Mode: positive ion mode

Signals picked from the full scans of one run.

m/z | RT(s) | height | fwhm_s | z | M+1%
182.973 | 749 | 6.2e1 | 5 | - | -
572.433 | 749 | 4.5e1 | 7 | - | -
528.406 | 749 | 5.6e1 | 3 | - | -
366.319 | 749 | 4.7e1 | 4 | - | -
141.988 | 749 | 2.8e1 | 6 | - | -
498.398 | 750 | 4.1e1 | 4 | 1 | 45
396.331 | 750 | 4.0e1 | 13 | - | -
424.355 | 751 | 2.8e1 | 3 | - | -
644.479 | 752 | 3.1e1 | 9 | - | -
600.458 | 753 | 4.2e1 | 3 | - | -
205.088 | 753 | 3.2e1 | 10 | - | -
380.324 | 753 | 3.1e1 | 4 | - | -
140.998 | 753 | 4.1e1 | 34 | - | -
130.011 | 754 | 4.6e1 | 21 | - | -
379.301 | 754 | 3.1e1 | 6 | - | -
512.403 | 754 | 5.9e1 | 17 | - | -
572.422 | 754 | 3.5e1 | 5 | - | -
130.968 | 754 | 2.9e1 | 8 | - | -
141.986 | 756 | 3.4e1 | 3 | - | -
182.970 | 758 | 5.3e1 | 4 | - | -
556.430 | 758 | 4.7e1 | 16 | - | -
600.456 | 758 | 3.3e1 | 4 | - | -
440.357 | 759 | 5.6e1 | 6 | - | -
484.382 | 760 | 6.2e1 | 5 | 1 | 33
115.967 | 760 | 4.7e1 | 27 | - | -
279.160 | 761 | 4.3e1 | 23 | - | -
165.988 | 761 | 2.9e1 | 24 | - | -
141.961 | 762 | 5.4e1 | 3 | - | -
143.963 | 762 | 4.4e1 | 30 | - | -
424.358 | 762 | 2.9e1 | 5 | - | -
335.278 | 762 | 3.6e1 | 3 | - | -
379.303 | 762 | 2.9e1 | 13 | - | -
512.402 | 763 | 5.2e1 | 6 | - | -
556.430 | 763 | 4.8e1 | 6 | - | -
279.156 | 763 | 3.4e1 | 5 | - | -
600.457 | 763 | 3.8e1 | 16 | - | -
572.423 | 765 | 4.2e1 | 16 | - | -
223.991 | 765 | 3.1e1 | 7 | - | -
141.964 | 765 | 4.5e1 | 4 | - | -
115.964 | 765 | 3.0e1 | 4 | - | -
528.400 | 766 | 5.0e1 | 13 | - | -
143.967 | 766 | 3.8e1 | 3 | - | -
279.162 | 766 | 3.3e1 | 9 | 1 | 27
186.959 | 766 | 3.7e1 | 4 | - | -
205.091 | 766 | 2.9e1 | 15 | - | -
140.999 | 767 | 3.9e1 | 9 | - | -
542.416 | 767 | 2.8e1 | 19 | - | -
156.995 | 767 | 2.8e1 | 12 | - | -
424.359 | 768 | 3.0e1 | 4 | - | -
468.381 | 770 | 5.5e1 | 23 | - | -
454.365 | 770 | 4.3e1 | 7 | - | -
498.400 | 770 | 3.0e1 | 4 | - | -
141.958 | 771 | 3.8e1 | 4 | - | -
102.509 | 771 | 3.3e1 | 57 | - | -
186.974 | 772 | 5.6e1 | 4 | - | -
440.354 | 772 | 5.2e1 | 7 | - | -
468.377 | 772 | 5.0e1 | 10 | - | -
149.956 | 773 | 4.3e1 | 42 | - | -
512.403 | 773 | 5.1e1 | 9 | - | -
182.969 | 775 | 6.3e1 | 6 | - | -
140.998 | 775 | 4.4e1 | 19 | - | -
141.961 | 775 | 3.8e1 | 5 | - | -
556.426 | 775 | 3.5e1 | 4 | - | -
130.009 | 776 | 3.8e1 | 6 | - | -
153.956 | 776 | 2.8e1 | 9 | - | -
130.011 | 776 | 3.7e1 | 35 | - | -
542.418 | 776 | 2.7e1 | 4 | - | -
158.004 | 778 | 7.0e1 | 14 | - | -
556.427 | 778 | 4.1e1 | 22 | - | -
111.522 | 778 | 5.9e1 | 45 | - | -
424.350 | 778 | 3.5e1 | 5 | - | -
614.469 | 778 | 2.7e1 | 6 | - | -
141.963 | 779 | 5.7e1 | 7 | - | -
600.446 | 779 | 3.0e1 | 7 | - | -
143.964 | 779 | 5.4e1 | 24 | - | -
468.383 | 779 | 5.1e1 | 5 | - | -
182.970 | 780 | 6.2e1 | 4 | - | -
115.967 | 780 | 4.0e1 | 33 | - | -
335.278 | 780 | 3.5e1 | 16 | - | -
396.331 | 780 | 3.5e1 | 21 | - | -
454.373 | 781 | 3.5e1 | 7 | - | -
440.357 | 782 | 5.8e1 | 6 | - | -
379.301 | 783 | 2.9e1 | 5 | - | -
223.991 | 784 | 4.6e1 | 16 | 1 | 23
366.318 | 784 | 4.1e1 | 9 | - | -
424.358 | 784 | 3.6e1 | 6 | - | -
141.983 | 784 | 5.5e1 | 3 | - | -
186.975 | 785 | 7.3e1 | 8 | - | -
165.988 | 785 | 3.2e1 | 19 | - | -
468.373 | 785 | 4.6e1 | 5 | - | -
184.986 | 786 | 9.8e1 | 7 | - | -
484.376 | 786 | 5.9e1 | 10 | - | -
158.005 | 787 | 6.1e1 | 32 | - | -
141.961 | 787 | 4.1e1 | 3 | - | -
498.391 | 788 | 3.2e1 | 10 | - | -
528.406 | 788 | 5.9e1 | 24 | - | -
600.453 | 789 | 3.3e1 | 8 | - | -
658.496 | 789 | 3.0e1 | 12 | - | -
158.962 | 789 | 4.9e1 | 3 | - | -
182.968 | 790 | 7.5e1 | 9 | - | -
149.959 | 790 | 4.0e1 | 5 | - | -
614.467 | 791 | 3.7e1 | 9 | - | -
158.966 | 792 | 5.7e1 | 29 | - | -
140.996 | 792 | 5.4e1 | 5 | - | -
702.529 | 792 | 3.0e1 | 5 | - | -
484.381 | 794 | 4.1e1 | 2 | - | -
141.985 | 794 | 4.6e1 | 6 | - | -
526.417 | 795 | 4.1e1 | 9 | - | -
572.424 | 795 | 3.3e1 | 9 | - | -
468.376 | 795 | 3.9e1 | 5 | - | -
335.281 | 795 | 3.0e1 | 4 | - | -
158.963 | 796 | 4.8e1 | 8 | - | -
165.990 | 796 | 3.7e1 | 17 | - | -
600.456 | 796 | 2.7e1 | 5 | - | -
454.376 | 796 | 3.3e1 | 4 | - | -
528.399 | 797 | 4.9e1 | 5 | - | -
141.962 | 797 | 4.2e1 | 9 | - | -
570.439 | 797 | 4.2e1 | 7 | - | -
658.498 | 798 | 4.7e1 | 9 | - | -
145.958 | 798 | 2.8e1 | 11 | - | -
141.988 | 799 | 4.1e1 | 4 | - | -
153.958 | 799 | 3.1e1 | 5 | - | -
482.394 | 799 | 4.7e1 | 14 | 1 | 37
440.348 | 802 | 4.9e1 | 4 | - | -
526.421 | 803 | 4.5e1 | 3 | - | -
468.378 | 803 | 4.2e1 | 4 | - | -
115.967 | 804 | 4.5e1 | 41 | - | -
512.406 | 804 | 3.4e1 | 10 | - | -
182.968 | 804 | 7.9e1 | 13 | - | -
600.458 | 804 | 3.0e1 | 3 | - | -
243.886 | 804 | 2.8e1 | 8 | - | -
223.990 | 805 | 5.9e1 | 35 | - | -
454.365 | 805 | 3.9e1 | 13 | - | -
572.423 | 805 | 2.9e1 | 5 | - | -
149.956 | 806 | 4.7e1 | 16 | - | -
614.471 | 806 | 4.5e1 | 12 | - | -
154.969 | 806 | 3.2e1 | 5 | - | -
141.985 | 808 | 5.1e1 | 11 | - | -
440.353 | 809 | 5.3e1 | 8 | - | -
528.409 | 809 | 5.0e1 | 5 | - | -
746.539 | 809 | 4.8e1 | 11 | - | -
141.961 | 809 | 3.2e1 | 8 | - | -
335.276 | 810 | 2.9e1 | 4 | - | -
186.977 | 810 | 6.8e1 | 3 | - | -
184.988 | 811 | 1.2e2 | 53 | 1 | 12
556.429 | 812 | 3.9e1 | 9 | - | -
484.377 | 812 | 6.4e1 | 19 | - | -
614.472 | 812 | 6.0e1 | 5 | - | -
482.397 | 812 | 5.8e1 | 17 | - | -
513.433 | 812 | 3.0e1 | 7 | - | -
165.991 | 813 | 3.5e1 | 4 | - | -
182.965 | 814 | 7.8e1 | 7 | - | -
102.129 | 814 | 3.5e1 | 40 | - | -
335.279 | 814 | 3.5e1 | 9 | - | -
454.376 | 815 | 4.3e1 | 6 | - | -
396.333 | 815 | 4.2e1 | 22 | - | -
408.361 | 815 | 3.1e1 | 8 | - | -
659.506 | 815 | 2.8e1 | 8 | - | -
100.013 | 816 | 2.9e1 | 12 | - | -
186.976 | 817 | 7.5e1 | 3 | - | -
141.986 | 817 | 6.3e1 | 9 | - | -
484.376 | 817 | 6.3e1 | 4 | 1 | 49
102.127 | 817 | 3.2e1 | 5 | - | -
408.351 | 817 | 3.0e1 | 8 | - | -
145.956 | 817 | 2.7e1 | 13 | - | -
154.969 | 818 | 3.3e1 | 7 | - | -
572.431 | 818 | 4.7e1 | 10 | - | -
366.313 | 818 | 4.0e1 | 3 | - | -
243.890 | 818 | 3.6e1 | 4 | - | -
149.958 | 819 | 4.5e1 | 10 | - | -
102.509 | 819 | 3.6e1 | 93 | - | -
526.416 | 819 | 5.3e1 | 4 | - | -
703.528 | 819 | 3.4e1 | 8 | - | -
878.618 | 819 | 2.9e1 | 4 | - | -
143.962 | 820 | 6.7e1 | 33 | - | -
615.487 | 820 | 3.3e1 | 5 | - | -
284.915 | 820 | 2.8e1 | 9 | - | -
834.597 | 820 | 5.8e1 | 19 | - | -
158.004 | 820 | 4.3e1 | 3 | - | -
791.573 | 821 | 3.6e1 | 6 | - | -
410.353 | 821 | 4.9e1 | 3 | - | -
659.503 | 821 | 3.8e1 | 4 | - | -
165.992 | 821 | 3.5e1 | 2 | - | -
570.450 | 822 | 6.5e1 | 14 | - | -
438.377 | 822 | 4.8e1 | 6 | - | -
149.026 | 822 | 3.4e1 | 36 | - | -
791.584 | 823 | 3.4e1 | 5 | - | -
165.986 | 823 | 2.9e1 | 6 | - | -
482.404 | 823 | 5.2e1 | 7 | - | -
143.961 | 824 | 5.0e1 | 4 | - | -
427.381 | 824 | 3.0e1 | 9 | - | -
379.307 | 825 | 3.2e1 | 4 | - | -
423.336 | 825 | 2.9e1 | 3 | - | -
158.966 | 826 | 4.5e1 | 20 | - | -
424.365 | 827 | 4.4e1 | 4 | - | -
335.281 | 827 | 3.8e1 | 7 | - | -
672.513 | 827 | 2.8e1 | 4 | - | -
659.494 | 827 | 5.2e1 | 4 | - | -
145.958 | 827 | 3.4e1 | 25 | - | -
408.359 | 827 | 3.2e1 | 4 | - | -
142.994 | 827 | 3.2e1 | 6 | - | -
440.355 | 828 | 6.6e1 | 13 | - | -
878.636 | 828 | 3.1e1 | 3 | - | -
498.402 | 828 | 4.9e1 | 5 | - | -
616.465 | 828 | 3.5e1 | 6 | - | -
528.403 | 829 | 5.3e1 | 32 | - | -
422.370 | 829 | 3.0e1 | 21 | - | -
760.560 | 829 | 2.8e1 | 6 | - | -
835.597 | 829 | 2.7e1 | 13 | - | -
427.379 | 830 | 3.2e1 | 9 | - | -
377.319 | 830 | 2.9e1 | 8 | - | -
482.400 | 831 | 7.6e1 | 7 | - | -
149.956 | 831 | 4.3e1 | 11 | - | -
556.432 | 831 | 4.1e1 | 10 | - | -
140.998 | 832 | 5.8e1 | 47 | - | -
153.956 | 832 | 3.3e1 | 18 | - | -
790.569 | 832 | 8.1e1 | 38 | - | -
408.350 | 832 | 3.2e1 | 3 | - | -
513.427 | 832 | 3.0e1 | 3 | - | -
658.500 | 833 | 1.2e2 | 17 | - | -
186.982 | 833 | 7.2e1 | 8 | - | -
834.587 | 833 | 5.8e1 | 7 | - | -
747.554 | 833 | 4.3e1 | 14 | - | -
512.401 | 833 | 4.3e1 | 8 | - | -
243.886 | 833 | 4.9e1 | 22 | - | -
113.968 | 833 | 3.7e1 | 5 | - | -
284.913 | 833 | 3.6e1 | 23 | - | -
540.441 | 834 | 4.1e1 | 10 | - | -
335.275 | 834 | 3.8e1 | 12 | - | -
366.316 | 834 | 3.8e1 | 9 | 1 | 38
154.971 | 835 | 3.7e1 | 19 | - | -
584.465 | 835 | 3.4e1 | 7 | - | -
485.381 | 835 | 3.0e1 | 8 | - | -
600.459 | 835 | 2.8e1 | 3 | - | -
540.434 | 835 | 3.4e1 | 16 | - | -
450.401 | 835 | 3.1e1 | 12 | - | -
483.398 | 835 | 2.9e1 | 5 | - | -
436.383 | 836 | 3.1e1 | 11 | - | -
746.548 | 836 | 9.3e1 | 46 | - | -
760.549 | 836 | 4.0e1 | 4 | - | -
570.448 | 837 | 1.0e2 | 14 | - | -
158.004 | 837 | 3.4e1 | 26 | - | -
685.504 | 837 | 2.9e1 | 8 | - | -
149.026 | 837 | 2.9e1 | 18 | - | -
760.567 | 837 | 3.5e1 | 4 | - | -
425.372 | 837 | 2.7e1 | 5 | - | -
484.381 | 838 | 7.3e1 | 23 | - | -
440.361 | 838 | 5.4e1 | 3 | - | -
572.431 | 838 | 5.0e1 | 16 | - | -
512.408 | 838 | 4.7e1 | 4 | - | -
542.418 | 838 | 3.7e1 | 3 | - | -
438.382 | 839 | 6.8e1 | 6 | - | -
366.327 | 839 | 3.0e1 | 5 | - | -
702.521 | 839 | 1.1e2 | 44 | 1 | 42
144.988 | 839 | 3.1e1 | 6 | - | -
156.994 | 839 | 3.0e1 | 36 | - | -
487.365 | 839 | 2.9e1 | 2 | - | -
401.279 | 839 | 2.8e1 | 6 | - | -
659.504 | 840 | 5.9e1 | 15 | 1 | 44
468.383 | 840 | 5.2e1 | 25 | - | -
527.431 | 840 | 4.4e1 | 9 | - | -
335.281 | 840 | 3.9e1 | 12 | - | -
672.508 | 840 | 3.4e1 | 7 | - | -
443.336 | 840 | 3.1e1 | 4 | - | -
241.885 | 840 | 2.9e1 | 6 | - | -
641.474 | 840 | 2.8e1 | 13 | - | -
424.366 | 841 | 5.5e1 | 9 | - | -
438.376 | 841 | 8.0e1 | 3 | - | -
572.442 | 841 | 5.3e1 | 8 | - | -
284.910 | 841 | 4.1e1 | 5 | - | -
616.460 | 841 | 2.9e1 | 7 | - | -
408.357 | 842 | 4.7e1 | 7 | - | -
394.343 | 842 | 3.8e1 | 16 | - | -
439.390 | 842 | 3.5e1 | 9 | - | -
600.462 | 842 | 3.0e1 | 4 | - | -
482.403 | 842 | 8.8e1 | 6 | - | -
410.344 | 842 | 5.5e1 | 6 | - | -
586.451 | 842 | 3.2e1 | 12 | 1 | 41
462.393 | 843 | 3.1e1 | 3 | - | -
149.024 | 843 | 3.1e1 | 5 | - | -
452.392 | 844 | 5.7e1 | 10 | - | -
703.523 | 844 | 4.9e1 | 6 | - | -
571.445 | 844 | 4.4e1 | 8 | - | -
716.538 | 844 | 3.5e1 | 15 | - | -
616.470 | 844 | 3.3e1 | 7 | - | -
496.417 | 844 | 5.4e1 | 5 | - | -
436.389 | 844 | 3.5e1 | 6 | - | -
450.406 | 844 | 2.8e1 | 7 | - | -
454.376 | 845 | 6.9e1 | 7 | - | -
597.453 | 845 | 2.8e1 | 3 | - | -
707.479 | 845 | 2.7e1 | 10 | - | -
661.218 | 845 | 8.9e1 | 12 | - | -
615.477 | 845 | 5.9e1 | 36 | - | -
102.131 | 845 | 3.6e1 | 4 | - | -
423.335 | 845 | 2.8e1 | 6 | - | -
182.965 | 846 | 9.5e1 | 36 | 1 | 19
145.956 | 846 | 3.8e1 | 14 | - | -
158.965 | 846 | 3.7e1 | 6 | - | -
366.319 | 846 | 3.6e1 | 4 | - | -
377.317 | 846 | 3.4e1 | 12 | - | -
100.014 | 846 | 2.9e1 | 29 | - | -
408.363 | 846 | 4.4e1 | 15 | - | -
790.573 | 847 | 6.5e1 | 7 | 1 | 50
380.319 | 847 | 2.9e1 | 4 | - | -
747.546 | 847 | 3.9e1 | 11 | - | -
662.215 | 847 | 3.2e1 | 7 | - | -
427.389 | 847 | 3.0e1 | 6 | - | -
424.371 | 848 | 6.1e1 | 10 | - | -
672.517 | 848 | 4.0e1 | 7 | - | -
485.373 | 848 | 3.7e1 | 4 | - | -
464.419 | 848 | 3.5e1 | 6 | - | -
394.344 | 848 | 3.3e1 | 5 | - | -
421.345 | 848 | 3.5e1 | 22 | - | -
140.998 | 849 | 7.0e1 | 29 | - | -
410.349 | 849 | 6.1e1 | 7 | 1 | 33
628.489 | 849 | 4.4e1 | 17 | - | -
453.406 | 849 | 3.7e1 | 8 | - | -
102.511 | 849 | 2.7e1 | 7 | - | -
616.469 | 850 | 3.8e1 | 5 | - | -
223.990 | 850 | 8.5e1 | 48 | - | -
356.387 | 850 | 5.3e1 | 13 | - | -
540.442 | 850 | 4.6e1 | 6 | - | -
396.336 | 850 | 4.2e1 | 4 | - | -
619.438 | 850 | 3.4e1 | 13 | - | -
478.429 | 850 | 2.7e1 | 6 | - | -
141.986 | 851 | 6.1e1 | 28 | - | -
158.962 | 851 | 3.0e1 | 5 | - | -
659.504 | 851 | 5.3e1 | 4 | - | -
484.384 | 852 | 7.5e1 | 5 | - | -
527.426 | 852 | 4.4e1 | 11 | - | -
241.886 | 852 | 2.9e1 | 5 | - | -
452.398 | 853 | 8.8e1 | 19 | - | -
488.395 | 853 | 3.0e1 | 5 | - | -
182.966 | 853 | 1.1e2 | 26 | - | -
186.981 | 853 | 8.1e1 | 25 | - | -
468.379 | 853 | 4.9e1 | 11 | - | -
149.956 | 853 | 4.7e1 | 20 | - | -
142.995 | 853 | 3.4e1 | 12 | - | -
410.348 | 854 | 6.2e1 | 8 | - | -
142.992 | 854 | 3.6e1 | 24 | - | -
616.454 | 854 | 3.5e1 | 4 | - | -
522.487 | 854 | 3.2e1 | 11 | - | -
453.414 | 854 | 3.0e1 | 5 | - | -
571.445 | 855 | 5.9e1 | 7 | - | -
572.439 | 855 | 5.3e1 | 7 | - | -
600.474 | 855 | 3.4e1 | 4 | - | -
661.209 | 855 | 9.7e1 | 5 | 1 | 39
366.313 | 855 | 4.5e1 | 4 | - | -
703.532 | 855 | 4.3e1 | 14 | - | -
662.224 | 855 | 3.7e1 | 9 | - | -
377.322 | 855 | 3.7e1 | 18 | - | -
490.432 | 855 | 3.6e1 | 3 | - | -
450.399 | 855 | 3.5e1 | 10 | - | -
422.368 | 856 | 3.9e1 | 14 | - | -
426.397 | 856 | 3.0e1 | 4 | - | -
498.394 | 856 | 5.6e1 | 9 | - | -
366.323 | 856 | 4.4e1 | 10 | - | -
483.406 | 856 | 3.7e1 | 5 | - | -
144.985 | 856 | 3.0e1 | 18 | - | -
464.419 | 857 | 4.0e1 | 8 | - | -
540.433 | 857 | 3.8e1 | 7 | - | -
790.570 | 857 | 3.8e1 | 4 | - | -
462.403 | 857 | 3.1e1 | 7 | - | -
149.025 | 857 | 2.9e1 | 7 | - | -
443.330 | 857 | 5.6e1 | 13 | - | -
454.368 | 857 | 5.4e1 | 12 | - | -
421.344 | 857 | 4.1e1 | 5 | - | -
409.356 | 857 | 2.7e1 | 4 | - | -
438.383 | 858 | 9.3e1 | 47 | - | -
245.884 | 858 | 3.9e1 | 9 | - | -
527.422 | 858 | 5.1e1 | 11 | - | -
450.407 | 858 | 3.9e1 | 4 | - | -
158.969 | 858 | 3.7e1 | 4 | - | -
165.990 | 858 | 3.3e1 | 23 | - | -
660.488 | 858 | 2.8e1 | 8 | - | -
571.456 | 859 | 5.0e1 | 7 | - | -
452.394 | 859 | 9.2e1 | 7 | - | -
485.388 | 859 | 3.5e1 | 6 | - | -
156.992 | 859 | 3.1e1 | 15 | - | -
597.451 | 859 | 2.8e1 | 10 | - | -
410.345 | 860 | 6.0e1 | 4 | - | -
615.485 | 860 | 4.8e1 | 9 | - | -
443.327 | 860 | 4.2e1 | 6 | - | -
790.565 | 860 | 4.4e1 | 7 | - | -
436.381 | 860 | 2.9e1 | 11 | - | -
702.527 | 861 | 7.6e1 | 7 | - | -
542.418 | 861 | 4.2e1 | 10 | - | -
154.970 | 861 | 2.9e1 | 13 | - | -
527.436 | 862 | 5.0e1 | 4 | - | -
747.539 | 862 | 3.0e1 | 9 | - | -
141.983 | 862 | 6.9e1 | 4 | - | -
424.373 | 862 | 6.2e1 | 5 | - | -
659.511 | 862 | 4.5e1 | 8 | - | -
423.335 | 862 | 3.6e1 | 6 | - | -
509.396 | 863 | 2.8e1 | 6 | - | -
401.289 | 864 | 3.2e1 | 24 | - | -
482.398 | 864 | 9.8e1 | 13 | - | -
465.394 | 864 | 4.6e1 | 11 | - | -
490.429 | 864 | 4.0e1 | 6 | - | -
394.349 | 864 | 3.7e1 | 6 | - | -
